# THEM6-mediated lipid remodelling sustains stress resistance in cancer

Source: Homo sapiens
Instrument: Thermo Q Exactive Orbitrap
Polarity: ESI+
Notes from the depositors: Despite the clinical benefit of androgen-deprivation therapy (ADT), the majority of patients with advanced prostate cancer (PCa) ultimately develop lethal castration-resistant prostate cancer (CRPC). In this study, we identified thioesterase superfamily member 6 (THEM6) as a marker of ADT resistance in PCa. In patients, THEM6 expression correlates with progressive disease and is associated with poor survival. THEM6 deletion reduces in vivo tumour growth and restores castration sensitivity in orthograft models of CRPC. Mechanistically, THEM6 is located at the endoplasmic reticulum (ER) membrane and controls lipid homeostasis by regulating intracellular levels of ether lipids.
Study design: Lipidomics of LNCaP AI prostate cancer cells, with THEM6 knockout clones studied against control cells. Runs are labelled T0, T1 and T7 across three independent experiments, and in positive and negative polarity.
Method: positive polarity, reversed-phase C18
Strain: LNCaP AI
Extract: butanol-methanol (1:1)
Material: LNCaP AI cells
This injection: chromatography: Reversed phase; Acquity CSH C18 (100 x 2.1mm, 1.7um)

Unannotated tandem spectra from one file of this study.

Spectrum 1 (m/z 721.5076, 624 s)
657.6531 74, 648.4003 65, 593.0359 72, 347.2665 61, 255.1555 67, 59.0608 1000

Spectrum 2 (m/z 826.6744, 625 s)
657.4791 38, 630.6255 44, 628.6024 202, 604.2581 34, 596.6951 33, 440.2515 35
396.7314 35, 374.8292 34, 264.2686 459, 252.2679 42, 239.8978 32, 185.0770 41
184.0737 1000, 111.0594 31, 90.9740 31

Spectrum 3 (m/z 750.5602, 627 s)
88.1122 1000

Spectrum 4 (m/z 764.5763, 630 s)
470.3929 49, 427.7030 56, 406.9125 46, 339.8815 46, 197.0177 53, 102.1279 1000

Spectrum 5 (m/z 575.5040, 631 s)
575.5042 1000, 527.1197 112, 402.2137 90, 123.8851 77, 74.0938 80

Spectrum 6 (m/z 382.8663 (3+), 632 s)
364.8556 51, 284.8890 1000, 266.8783 422, 262.9071 185, 244.8963 75, 164.9302 634
142.9481 69

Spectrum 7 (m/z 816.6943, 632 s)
185.0773 50, 184.0735 1000

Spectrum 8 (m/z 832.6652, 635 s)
832.6640 1000, 745.8063 36, 704.6828 33, 572.1407 33, 526.0339 32, 452.3548 35
451.1637 32, 435.8669 29, 363.8234 32, 312.1127 34, 184.0739 33, 77.0520 33
63.9586 27, 58.0780 24

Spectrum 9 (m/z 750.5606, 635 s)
88.1122 1000

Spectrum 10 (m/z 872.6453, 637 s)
829.5759 110, 731.5986 540, 687.6291 1000, 543.3476 84, 313.1717 82, 258.1443 94
164.0084 347, 98.1006 70, 80.0427 71, 71.0855 63

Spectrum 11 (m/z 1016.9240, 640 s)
1016.9188 94, 576.5892 81, 333.3979 66, 282.2781 71, 264.2684 1000, 229.0367 60
134.0436 66, 87.9457 62

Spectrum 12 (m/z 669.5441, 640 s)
669.5402 1000, 623.3508 61, 371.6809 60, 333.8944 63, 144.0126 63

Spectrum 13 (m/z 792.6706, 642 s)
470.0752 111, 280.2653 110, 264.2680 885, 262.2525 1000, 252.2700 108, 250.2537 107
194.2403 105, 189.9579 107, 184.0742 494

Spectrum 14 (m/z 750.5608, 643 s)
88.1122 1000

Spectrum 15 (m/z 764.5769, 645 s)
650.9340 46, 221.4621 42, 109.7924 45, 102.1279 1000, 95.1522 41, 91.3743 282
89.8211 41, 87.9365 47, 67.5984 40, 54.8799 43

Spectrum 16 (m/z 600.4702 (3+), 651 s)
1473.5376 52, 600.4702 73, 534.0475 39, 502.8282 69, 447.0455 34, 415.2542 375
404.8482 1000, 386.8375 359, 382.8674 35, 368.8292 39, 315.6154 33, 290.3916 31
284.8901 129, 177.1123 153, 133.0856 206

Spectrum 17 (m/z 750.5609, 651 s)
88.1122 1000

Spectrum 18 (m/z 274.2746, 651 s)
274.2742 1000, 231.8591 9

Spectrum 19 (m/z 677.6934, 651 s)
677.6929 1000, 542.8829 71, 518.0723 67, 436.4109 94, 435.4290 73, 407.3977 200
270.3158 111, 242.2838 87, 232.1207 63, 184.1335 350, 173.0776 58, 166.1227 96
151.9962 59, 129.0692 58, 97.1176 51

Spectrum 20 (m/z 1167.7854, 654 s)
577.5200 795, 339.2895 1000, 265.2523 31, 109.1015 31, 95.0857 87, 83.0854 35
81.0699 34

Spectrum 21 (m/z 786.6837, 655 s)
624.6270 107, 617.8242 58, 606.6192 1000, 543.9799 61, 533.7863 52, 380.1254 54
284.2948 202, 184.0733 534, 78.9562 52, 69.0633 40, 59.8914 38, 58.0528 41

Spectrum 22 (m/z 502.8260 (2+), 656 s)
404.8479 738, 386.8373 1000, 368.8265 221, 306.8696 118, 284.8894 491, 266.8793 187
264.2681 33, 164.9297 210, 88.1122 353

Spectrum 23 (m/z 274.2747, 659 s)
274.2743 1000, 113.8445 8, 91.3680 17, 69.8993 8

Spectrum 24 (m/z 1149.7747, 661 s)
987.0745 41, 855.7589 41, 577.5200 1000, 472.2528 51, 303.9789 37, 227.8967 35
123.8876 32, 109.1015 39, 100.0203 35, 93.0955 32

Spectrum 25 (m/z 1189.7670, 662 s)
1189.7726 175, 613.2518 1000, 595.2409 129, 577.5186 271, 441.2375 59, 339.2887 171
274.9698 189, 256.9583 105

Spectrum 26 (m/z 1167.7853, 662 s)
603.5328 32, 578.5227 54, 577.5195 1000, 339.2894 149, 265.2533 43, 109.1013 44
97.1011 31, 95.0856 63, 83.0857 35, 81.0701 35

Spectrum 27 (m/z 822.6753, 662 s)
822.6688 52, 184.0735 1000

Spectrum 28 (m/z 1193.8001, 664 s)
603.5353 1000, 339.2905 179, 265.2530 107, 109.1015 64

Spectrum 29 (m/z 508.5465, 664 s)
508.5452 1000, 142.6398 19, 102.4316 21, 95.5476 22, 91.3747 49

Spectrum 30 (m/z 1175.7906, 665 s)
850.0629 91, 783.5494 82, 615.6748 81, 603.5358 1000, 265.2531 108, 121.0398 73
97.1019 93

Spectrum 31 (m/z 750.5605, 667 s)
88.1122 1000

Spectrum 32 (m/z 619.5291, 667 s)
619.5288 1000, 402.3069 25, 399.8855 26, 387.8151 28, 124.0595 24, 95.0263 22
79.9193 23

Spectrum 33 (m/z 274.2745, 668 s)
274.2742 1000

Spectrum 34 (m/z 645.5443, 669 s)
645.5441 1000, 447.0187 52, 438.8499 50, 133.0860 80, 89.0604 49, 82.0098 53
75.9326 40

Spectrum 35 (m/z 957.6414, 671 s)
837.6771 749, 778.6057 1000, 763.0117 100, 654.6155 721, 536.5881 98, 306.1150 92
128.8501 90

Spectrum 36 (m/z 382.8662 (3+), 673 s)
364.8547 37, 346.8434 52, 284.8891 1000, 266.8786 437, 262.9071 170, 244.8975 51
164.9303 641, 142.9484 83

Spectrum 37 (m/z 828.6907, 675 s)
630.6202 226, 620.5707 121, 543.3957 135, 264.2681 797, 184.0740 1000, 116.8476 99
97.9379 78, 92.9750 102, 88.8675 85, 76.9614 80, 76.0364 104, 60.9150 79

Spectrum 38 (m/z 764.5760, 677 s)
396.4861 47, 167.6561 38, 102.1279 1000, 91.3666 87, 78.9626 35, 69.2422 43
65.5885 36, 58.4885 33

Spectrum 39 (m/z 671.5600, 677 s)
671.5533 1000, 143.1766 83, 103.1163 68, 87.9344 68, 76.0949 60

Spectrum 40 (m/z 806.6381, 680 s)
662.5972 95, 646.9670 91, 612.6049 187, 438.8698 90, 345.3894 88, 264.2691 200
195.0364 1000, 80.0713 86, 76.9134 65
